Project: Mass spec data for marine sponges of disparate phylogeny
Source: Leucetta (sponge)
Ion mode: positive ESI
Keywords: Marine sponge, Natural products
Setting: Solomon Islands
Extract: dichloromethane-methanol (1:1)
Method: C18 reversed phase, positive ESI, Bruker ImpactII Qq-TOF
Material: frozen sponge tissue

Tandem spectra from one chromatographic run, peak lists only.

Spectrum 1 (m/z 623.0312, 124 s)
+++ above 50% of base peak: 540.0059 623.0311
++ 15-50%: 331.9537 393.9696 413.9762 415.9714 455.9876 475.9937 477.9905 558.0160

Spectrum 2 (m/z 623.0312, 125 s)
+++ above 50% of base peak: 540.0054 623.0314
++ 15-50%: 331.9534 393.9698 413.9767 415.9728 455.9865 475.9935 477.9895 558.0159

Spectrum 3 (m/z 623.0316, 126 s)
+++ above 50% of base peak: 540.0064 623.0323
++ 15-50%: 331.9533 351.9606 393.9706 413.9779 455.9880 475.9928 477.9892 558.0166

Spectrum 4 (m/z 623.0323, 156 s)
+++ above 50% of base peak: 540.0065 623.0323
++ 15-50%: 331.9534 393.9702 415.9738 455.9887 475.9937 477.9897 558.0176
+ below 15%: 351.9602

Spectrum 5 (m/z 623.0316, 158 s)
+++ above 50% of base peak: 540.0065 623.0327
++ 15-50%: 393.9709 413.9770 415.9719 455.9880 475.9935 477.9892 558.0166
+ below 15%: 331.9542

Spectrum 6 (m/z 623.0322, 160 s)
+++ above 50% of base peak: 540.0063 623.0326
++ 15-50%: 331.9548 393.9711 413.9771 415.9730 455.9879 475.9948 477.9890 558.0173

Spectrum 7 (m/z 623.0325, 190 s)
+++ above 50% of base peak: 540.0054 623.0319
++ 15-50%: 331.9532 393.9698 413.9763 415.9716 455.9861 475.9929 477.9890 558.0161

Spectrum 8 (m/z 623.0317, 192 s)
+++ above 50% of base peak: 540.0068 623.0328
++ 15-50%: 393.9711 413.9784 455.9883 475.9953 477.9893 558.0174
+ below 15%: 331.9538 415.9722

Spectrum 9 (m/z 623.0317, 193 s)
+++ above 50% of base peak: 540.0064 623.0326
++ 15-50%: 331.9547 393.9709 413.9773 415.9726 455.9870 475.9926 477.9891 558.0172

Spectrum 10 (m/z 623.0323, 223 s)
+++ above 50% of base peak: 540.0065 623.0323
++ 15-50%: 331.9540 393.9700 413.9766 455.9874 475.9945 477.9894 558.0174
+ below 15%: 415.9730

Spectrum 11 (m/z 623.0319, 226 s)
+++ above 50% of base peak: 540.0065 623.0314
++ 15-50%: 331.9541 393.9715 413.9780 415.9716 455.9875 475.9943 477.9893 558.0165

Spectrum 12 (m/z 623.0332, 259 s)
+++ above 50% of base peak: 540.0069 623.0327
++ 15-50%: 331.9547 393.9712 413.9765 415.9724 455.9886 475.9936 477.9911 558.0169

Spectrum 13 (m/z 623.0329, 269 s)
+++ above 50% of base peak: 540.0068 623.0334
++ 15-50%: 331.9541 393.9708 413.9777 415.9729 455.9889 475.9941 477.9889 558.0182

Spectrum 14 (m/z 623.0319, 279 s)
+++ above 50% of base peak: 540.0065 623.0328
++ 15-50%: 331.9532 393.9704 413.9762 415.9733 455.9868 475.9933 477.9887 558.0167

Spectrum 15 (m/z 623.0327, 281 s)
+++ above 50% of base peak: 540.0070 623.0330
++ 15-50%: 351.9598 393.9713 413.9780 415.9731 455.9873 475.9943 477.9912 558.0177

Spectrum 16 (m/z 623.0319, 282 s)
+++ above 50% of base peak: 540.0062 623.0325
++ 15-50%: 331.9546 393.9710 413.9770 415.9732 455.9877 475.9943 477.9904 558.0175

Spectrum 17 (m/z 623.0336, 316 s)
+++ above 50% of base peak: 540.0057 623.0328
++ 15-50%: 351.9594 393.9711 413.9774 455.9885 475.9939 477.9895 558.0180
+ below 15%: 415.9724

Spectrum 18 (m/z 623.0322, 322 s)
+++ above 50% of base peak: 540.0067 623.0319
++ 15-50%: 331.9548 393.9712 413.9764 415.9723 455.9881 475.9941 477.9895 558.0172

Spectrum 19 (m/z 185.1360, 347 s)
+++ above 50% of base peak: 176.1307
++ 15-50%: 132.0682 145.0760
+ below 15%: 81.0449 82.0526 95.0604 121.0757 146.0812 159.0916 185.1357

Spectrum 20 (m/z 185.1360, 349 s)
+++ above 50% of base peak: 176.1307
++ 15-50%: 132.0680 145.0761
+ below 15%: 81.0450 82.0527 95.0603 121.0758 159.0907 177.1342 185.1360

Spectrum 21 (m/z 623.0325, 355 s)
+++ above 50% of base peak: 540.0057 623.0325
++ 15-50%: 331.9542 393.9707 413.9757 415.9714 455.9873 475.9939 477.9899 558.0168

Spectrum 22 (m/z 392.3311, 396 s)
+++ above 50% of base peak: 177.0879 283.1507
++ 15-50%: 207.0985 392.3307
+ below 15%: 91.0538 178.0903 208.1004 253.1411 284.1531 359.2037

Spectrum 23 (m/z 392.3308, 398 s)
+++ above 50% of base peak: 177.0879 283.1510
++ 15-50%: 207.0986 392.3310
+ below 15%: 91.0541 178.0903 208.1019 253.1409 284.1537 359.2032

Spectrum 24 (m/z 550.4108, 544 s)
+++ above 50% of base peak: 550.4114
+ below 15%: 105.0695 111.0663 112.0612 119.0597 125.0816 138.0769 140.0927 532.4014 533.4039

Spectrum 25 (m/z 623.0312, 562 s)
+++ above 50% of base peak: 540.0068 623.0321
++ 15-50%: 393.9711 413.9776 455.9882 475.9940 477.9901 558.0155 620.4791
+ below 15%: 331.9536

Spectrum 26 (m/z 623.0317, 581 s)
+++ above 50% of base peak: 540.0061 623.0330
++ 15-50%: 331.9525 351.9595 393.9720 413.9755 455.9871 475.9933 477.9894 558.0165

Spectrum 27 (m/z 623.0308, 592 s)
+++ above 50% of base peak: 540.0068 623.0318
++ 15-50%: 331.9539 393.9697 413.9772 415.9729 455.9871 475.9928 477.9895 558.0156

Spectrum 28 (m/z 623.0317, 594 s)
+++ above 50% of base peak: 540.0067 623.0326
++ 15-50%: 331.9536 393.9706 413.9762 415.9723 455.9877 475.9943 477.9904 558.0169

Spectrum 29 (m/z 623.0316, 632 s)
+++ above 50% of base peak: 540.0069 623.0330
++ 15-50%: 331.9547 393.9705 413.9758 415.9727 455.9877 475.9952 477.9883 558.0178

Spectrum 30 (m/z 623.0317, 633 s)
+++ above 50% of base peak: 540.0062 623.0321
++ 15-50%: 331.9533 393.9700 413.9764 415.9726 455.9861 475.9940 477.9893 558.0163
